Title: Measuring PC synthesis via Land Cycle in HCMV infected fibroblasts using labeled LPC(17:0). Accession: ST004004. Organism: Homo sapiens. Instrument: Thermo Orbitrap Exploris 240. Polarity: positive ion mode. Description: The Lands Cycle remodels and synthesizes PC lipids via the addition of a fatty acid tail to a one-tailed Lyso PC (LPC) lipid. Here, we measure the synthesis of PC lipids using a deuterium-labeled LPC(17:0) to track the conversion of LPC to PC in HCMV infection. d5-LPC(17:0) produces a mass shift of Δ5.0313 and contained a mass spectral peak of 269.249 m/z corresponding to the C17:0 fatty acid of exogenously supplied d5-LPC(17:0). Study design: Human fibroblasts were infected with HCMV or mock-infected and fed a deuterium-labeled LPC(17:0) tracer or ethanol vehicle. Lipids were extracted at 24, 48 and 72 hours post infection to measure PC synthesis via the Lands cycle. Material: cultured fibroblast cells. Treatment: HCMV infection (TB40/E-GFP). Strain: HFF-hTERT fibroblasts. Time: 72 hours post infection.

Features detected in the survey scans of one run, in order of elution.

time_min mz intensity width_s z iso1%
2.60 900.3057 6.9e4 13 - -
2.60 814.2043 6.9e4 13 - -
2.60 437.2727 6.0e4 7 - -
2.60 661.0761 6.0e4 15 - -
2.60 359.2045 6.0e4 12 - -
2.60 596.1994 5.0e4 7 - -
2.62 288.2532 4.1e5 26 1 21
2.62 661.0864 3.9e5 33 - -
2.62 914.3213 2.8e5 22 1 54
2.62 733.5494 1.8e5 18 - -
2.62 824.9325 1.1e5 12 - -
2.62 265.1797 6.2e4 7 - -
2.63 277.1797 1.8e5 19 - -
2.63 837.1889 1.5e5 12 - -
2.63 1260.2197 1.1e5 16 - -
2.63 879.2091 8.6e4 15 - -
2.63 851.1569 8.4e4 15 - -
2.63 489.1541 8.3e4 16 - -
2.65 273.0909 1.6e5 38 - -
2.65 556.2746 7.6e4 9 - -
2.65 287.2005 6.6e4 21 - -
2.66 721.0411 8.5e4 8 - -
2.66 310.2352 7.9e4 18 - -
2.66 720.0679 6.8e4 4 - -
2.66 735.0903 6.5e4 9 - -
2.67 667.1028 5.6e5 35 - -
2.67 832.2343 5.4e5 22 - -
2.67 813.2001 1.4e5 16 - -
2.67 1380.3397 6.9e4 21 - -
2.67 834.9611 6.3e4 7 - -
2.67 506.1810 5.5e4 12 - -
2.69 836.1863 4.3e5 26 - -
2.69 390.1700 1.2e5 19 - -
2.69 785.0163 8.8e4 10 - -
2.69 449.1205 7.2e4 11 - -
2.70 730.0765 7.5e4 6 - -
2.70 1424.3668 7.1e4 11 - -
2.70 372.1008 5.0e4 25 - -
2.71 797.0603 7.6e4 10 - -
2.73 483.2715 6.5e4 10 - -
2.73 254.2478 5.2e4 7 - -
2.74 400.1811 5.1e4 12 - -
2.76 289.2161 6.7e4 14 - -
2.78 790.5878 1.2e5 19 1 59
2.78 237.1849 6.9e4 25 - -
2.78 712.0158 5.7e4 7 - -
2.80 283.0786 5.5e4 21 - -
2.81 1066.2970 1.3e5 27 1 61
2.81 517.2467 1.3e5 50 - -
2.81 769.1747 9.8e4 7 - -
2.81 871.2988 5.6e4 10 - -
2.87 870.2956 8.0e4 13 - -
2.92 200.2009 3.2e5 35 1 20
3.02 796.5411 7.1e4 25 - -
3.03 486.2124 8.4e4 25 - -
3.07 345.1849 1.3e5 32 1 28
3.10 708.4890 1.4e5 27 1 39
3.10 752.5150 9.1e4 30 - -
3.11 362.2254 6.1e4 25 - -
3.15 383.2041 3.9e5 25 1 18
3.17 361.2221 2.9e5 25 - -
3.17 1027.2257 2.1e5 27 1 61
3.17 664.4631 1.6e5 25 1 35
3.17 870.2959 1.1e5 12 - -
3.17 301.1410 7.7e4 19 - -
3.18 619.1808 6.7e4 29 - -
3.21 636.2075 3.7e5 27 1 35
3.21 641.1629 1.1e5 29 - -
3.21 332.3311 4.9e4 44 - -
3.22 620.4368 1.3e5 33 1 37
3.22 462.3426 5.7e4 20 - -
3.24 399.2507 1.9e5 25 1 19
3.24 259.1539 9.9e4 26 - -
3.28 576.4107 1.0e5 32 1 45
3.33 532.3845 8.0e4 27 - -
3.44 468.3085 7.4e4 47 - -
3.48 400.3058 5.6e4 35 - -
3.58 794.1663 7.0e4 35 - -
3.58 876.1347 5.7e4 23 1 44
3.59 849.1157 1.2e5 21 1 56
3.61 807.1314 1.9e5 39 1 47
3.63 788.2083 7.1e5 37 1 20
3.63 859.1445 8.4e4 35 1 50
3.65 769.1748 1.3e5 38 1 52
3.65 870.2957 1.0e5 40 1 59
3.65 670.3267 8.7e4 33 - -
3.65 853.1278 5.7e4 16 - -
3.77 1214.3130 1.9e5 49 - -
3.77 1216.3194 5.2e4 33 - -
3.89 329.2111 8.2e4 21 1 26
3.96 425.2146 1.5e5 23 - -
3.98 1215.3164 1.2e5 35 - -
3.98 495.3275 6.5e4 32 - -
3.99 329.1594 6.2e4 23 - -
3.99 291.2318 5.2e4 46 - -
4.06 494.3241 2.0e5 38 - -
4.06 403.2327 1.3e5 23 - -
4.13 522.3190 1.9e5 23 - -
4.15 999.1731 1.0e5 16 1 62
4.15 1041.1580 8.8e4 37 1 73
